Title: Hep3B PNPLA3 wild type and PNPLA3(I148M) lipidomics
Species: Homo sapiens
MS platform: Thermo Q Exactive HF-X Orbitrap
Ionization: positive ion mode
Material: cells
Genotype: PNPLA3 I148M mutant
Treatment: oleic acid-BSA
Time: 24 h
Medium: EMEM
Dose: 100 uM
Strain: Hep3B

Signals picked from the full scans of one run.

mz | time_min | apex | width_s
981.8236 | 21.99 | 5.5e6 | 8
1877.7409 | 21.99 | 5.4e6 | 6
665.6549 | 21.99 | 4.2e6 | 193
551.5027 | 21.99 | 3.1e6 | 4
1321.2506 | 21.99 | 2.1e6 | 5
658.5961 | 21.99 | 1.8e6 | 185
1296.2359 | 21.99 | 1.4e6 | 4
943.2928 | 21.99 | 1.2e6 | 7
926.5769 | 21.99 | 1.2e6 | 7
944.3083 | 21.99 | 9.0e5 | 7
927.5687 | 21.99 | 8.9e5 | 7
1068.9519 | 21.99 | 8.6e5 | 6
688.5197 | 21.99 | 8.4e5 | 7
231.0930 | 21.99 | 6.8e5 | 7
703.6258 | 22.00 | 5.9e6 | 194
665.5981 | 22.00 | 4.1e6 | 188
1599.4942 | 22.00 | 1.6e6 | 4
1017.8780 | 22.00 | 1.3e6 | 5
1336.2696 | 22.00 | 1.0e6 | 4
285.2422 | 22.00 | 7.5e5 | 29
290.2687 | 22.00 | 7.4e5 | 28
931.8518 | 22.00 | 7.2e5 | 14
1413.3027 | 22.00 | 5.9e5 | 4
233.9666 | 22.00 | 5.7e5 | 6
777.6513 | 22.02 | 1.6e6 | 4
1717.5645 | 22.02 | 1.3e6 | 5
371.3573 | 22.02 | 1.2e6 | 4
1051.9457 | 22.02 | 1.2e6 | 9
383.3307 | 22.02 | 9.0e5 | 7
1077.9639 | 22.02 | 8.1e5 | 4
1690.5472 | 22.03 | 1.8e6 | 4
504.0405 | 22.03 | 1.1e6 | 16
1851.7254 | 22.05 | 2.2e6 | 8
743.6778 | 22.05 | 8.7e5 | 123
468.3893 | 22.05 | 7.7e5 | 4
798.7121 | 22.06 | 7.6e6 | 4
991.9131 | 22.06 | 4.7e6 | 8
635.5970 | 22.06 | 4.6e6 | 5
955.8080 | 22.06 | 3.1e6 | 10
699.6036 | 22.06 | 2.9e6 | 193
718.6461 | 22.06 | 2.4e6 | 193
666.6015 | 22.06 | 1.8e6 | 184
575.5035 | 22.06 | 1.3e6 | 6
1048.9244 | 22.06 | 1.2e6 | 5
607.5659 | 22.08 | 1.5e6 | 5
579.5346 | 22.08 | 1.4e6 | 5
1825.7087 | 22.08 | 1.2e6 | 4
211.1329 | 22.08 | 7.9e5 | 185
690.6469 | 22.08 | 6.6e5 | 6
900.9067 | 22.08 | 5.7e5 | 5
913.8193 | 22.09 | 7.5e6 | 5
965.8971 | 22.09 | 2.2e6 | 5
929.7924 | 22.09 | 1.7e6 | 5
1050.9409 | 22.09 | 1.5e6 | 8
549.4869 | 22.09 | 1.2e6 | 5
1022.9123 | 22.09 | 1.1e6 | 5
760.6931 | 22.09 | 1.1e6 | 12
739.7036 | 22.09 | 1.0e6 | 17
717.6128 | 22.09 | 9.1e5 | 15
1005.8831 | 22.11 | 3.8e6 | 5
1056.9518 | 22.11 | 1.8e6 | 5
1025.9301 | 22.11 | 1.4e6 | 11
1021.8574 | 22.11 | 1.1e6 | 5
537.5354 | 22.11 | 7.7e5 | 181
1919.7825 | 22.11 | 5.9e5 | 4
1027.9456 | 22.12 | 2.6e6 | 8
1295.2337 | 22.12 | 2.1e6 | 4
663.6297 | 22.12 | 1.2e6 | 5
429.3726 | 22.12 | 6.8e5 | 13
849.7737 | 22.12 | 6.1e5 | 14
1088.9567 | 22.14 | 8.6e5 | 6
979.8662 | 22.15 | 4.9e6 | 7
1030.9361 | 22.15 | 2.6e6 | 6
995.8406 | 22.15 | 1.5e6 | 7
1361.2834 | 22.15 | 9.9e5 | 4
1090.9731 | 22.18 | 7.3e6 | 5
1026.9408 | 22.18 | 2.6e6 | 8
1024.9255 | 22.18 | 2.1e6 | 10
953.8508 | 22.18 | 1.8e6 | 10
1005.9271 | 22.18 | 5.9e5 | 7
969.8981 | 22.20 | 1.0e6 | 12
338.3415 | 22.21 | 1.5e6 | 205
998.9113 | 22.21 | 1.4e6 | 5
675.6275 | 22.21 | 1.1e6 | 10
918.8847 | 22.23 | 2.9e6 | 6
752.6915 | 22.23 | 1.7e6 | 5
942.8837 | 22.23 | 8.7e5 | 4
201.1637 | 22.23 | 7.4e5 | 4
681.4833 | 22.23 | 6.8e5 | 42
367.2846 | 22.23 | 6.7e5 | 4
371.4357 | 22.23 | 5.7e5 | 4
1653.5435 | 22.23 | 5.7e5 | 5
1047.9826 | 22.24 | 4.8e6 | 5
1380.2462 | 22.24 | 3.8e6 | 5
419.3152 | 22.24 | 3.1e6 | 23
1349.2813 | 22.24 | 2.8e6 | 5
1358.2696 | 22.24 | 2.7e6 | 5
243.2109 | 22.24 | 2.3e6 | 5
257.2263 | 22.24 | 2.0e6 | 5
259.2420 | 22.24 | 1.8e6 | 5
287.2731 | 22.24 | 1.6e6 | 5
215.1795 | 22.24 | 1.3e6 | 5
282.2790 | 22.24 | 1.1e6 | 189
247.2417 | 22.24 | 8.6e5 | 5
273.2575 | 22.24 | 8.5e5 | 4
233.2263 | 22.24 | 8.2e5 | 5
628.4993 | 22.24 | 8.1e5 | 181
229.1951 | 22.24 | 8.0e5 | 4
1397.2310 | 22.24 | 7.0e5 | 4
217.1950 | 22.24 | 6.8e5 | 5
739.5715 | 22.24 | 6.3e5 | 6
245.2262 | 22.24 | 5.8e5 | 4
1062.9412 | 22.26 | 3.2e6 | 5
723.6778 | 22.26 | 2.3e6 | 6
679.6349 | 22.26 | 8.9e5 | 33
219.2106 | 22.26 | 8.1e5 | 4
637.6239 | 22.26 | 6.3e5 | 192
892.8688 | 22.28 | 5.1e6 | 5
1693.5746 | 22.28 | 3.1e6 | 5
1401.3121 | 22.28 | 2.3e6 | 7
722.6815 | 22.28 | 2.0e6 | 5
619.6018 | 22.28 | 1.6e6 | 7
725.6075 | 22.28 | 8.7e5 | 31
631.5665 | 22.28 | 8.5e5 | 4
746.5627 | 22.28 | 8.0e5 | 183
565.5664 | 22.28 | 7.6e5 | 59
1627.5259 | 22.28 | 6.9e5 | 6
851.7880 | 22.28 | 6.6e5 | 24
1036.9255 | 22.29 | 3.7e6 | 5
748.6960 | 22.29 | 3.6e6 | 5
1056.9898 | 22.29 | 3.3e6 | 5
1055.9701 | 22.29 | 1.4e6 | 5
760.6734 | 22.29 | 1.3e6 | 58
1005.5531 | 22.29 | 1.1e6 | 5
1667.5590 | 22.29 | 9.4e5 | 6
253.9892 | 22.29 | 6.1e5 | 5
1035.8726 | 22.31 | 5.1e6 | 5
604.5381 | 22.31 | 2.0e6 | 4
1024.4625 | 22.31 | 1.2e6 | 5
253.7306 | 22.31 | 8.9e5 | 6
253.9815 | 22.31 | 8.0e5 | 4
302.7919 | 22.31 | 6.5e5 | 10
246.2426 | 22.31 | 6.2e5 | 11
715.6600 | 22.32 | 6.7e6 | 6
1985.8372 | 22.32 | 3.6e6 | 4
668.6166 | 22.32 | 2.1e6 | 187
666.6583 | 22.32 | 1.9e6 | 188
593.5873 | 22.32 | 1.3e6 | 6
605.5490 | 22.32 | 1.2e6 | 5
1054.9721 | 22.32 | 8.3e5 | 6
644.4943 | 22.32 | 8.1e5 | 182
253.7384 | 22.32 | 7.2e5 | 5
247.4778 | 22.32 | 6.7e5 | 10
681.5950 | 22.32 | 6.2e5 | 50
247.2342 | 22.32 | 5.8e5 | 12
1454.3486 | 22.32 | 5.8e5 | 6
1009.8556 | 22.33 | 5.3e6 | 11
1959.8180 | 22.33 | 3.3e6 | 4
866.8520 | 22.33 | 2.0e6 | 5
313.3211 | 22.33 | 1.9e6 | 255
578.5213 | 22.33 | 1.6e6 | 5
214.3493 | 22.33 | 1.4e6 | 16
1745.5999 | 22.33 | 9.5e5 | 4
672.5254 | 22.33 | 7.6e5 | 165
708.6087 | 22.33 | 7.4e5 | 40
980.8843 | 22.35 | 9.7e5 | 4
663.6392 | 22.35 | 8.7e5 | 14
1427.3289 | 22.36 | 3.4e6 | 4
383.3668 | 22.36 | 1.6e6 | 6
779.6686 | 22.36 | 1.2e6 | 4
1005.8573 | 22.36 | 1.1e6 | 16
661.6134 | 22.36 | 1.0e6 | 7
1363.2963 | 22.36 | 9.8e5 | 5
999.1003 | 22.36 | 8.4e5 | 5
1975.8815 | 22.38 | 6.5e6 | 4
723.6012 | 22.38 | 5.1e6 | 204
670.6497 | 22.38 | 4.6e6 | 4
1306.2368 | 22.38 | 2.9e6 | 4
391.2837 | 22.38 | 1.4e6 | 84
979.8952 | 22.38 | 1.4e6 | 11
313.1432 | 22.38 | 1.2e6 | 192
998.0839 | 22.38 | 1.2e6 | 10
707.6054 | 22.38 | 1.1e6 | 195
273.1846 | 22.38 | 9.9e5 | 10
257.2259 | 22.38 | 9.8e5 | 4
726.6910 | 22.38 | 9.5e5 | 46
287.2731 | 22.38 | 9.2e5 | 4
243.2107 | 22.38 | 8.8e5 | 4
746.6583 | 22.39 | 3.8e6 | 184
800.7278 | 22.39 | 2.6e6 | 4
1328.2199 | 22.39 | 2.2e6 | 4
1981.8401 | 22.39 | 1.4e6 | 4
1615.5235 | 22.39 | 1.3e6 | 6
732.5495 | 22.39 | 7.2e5 | 185
1646.4958 | 22.39 | 7.0e5 | 4
989.0471 | 22.41 | 2.7e6 | 10
1641.5436 | 22.41 | 2.5e6 | 6
1364.3017 | 22.41 | 1.0e6 | 6
509.4747 | 22.41 | 6.4e5 | 36
1012.9259 | 22.42 | 7.3e6 | 5
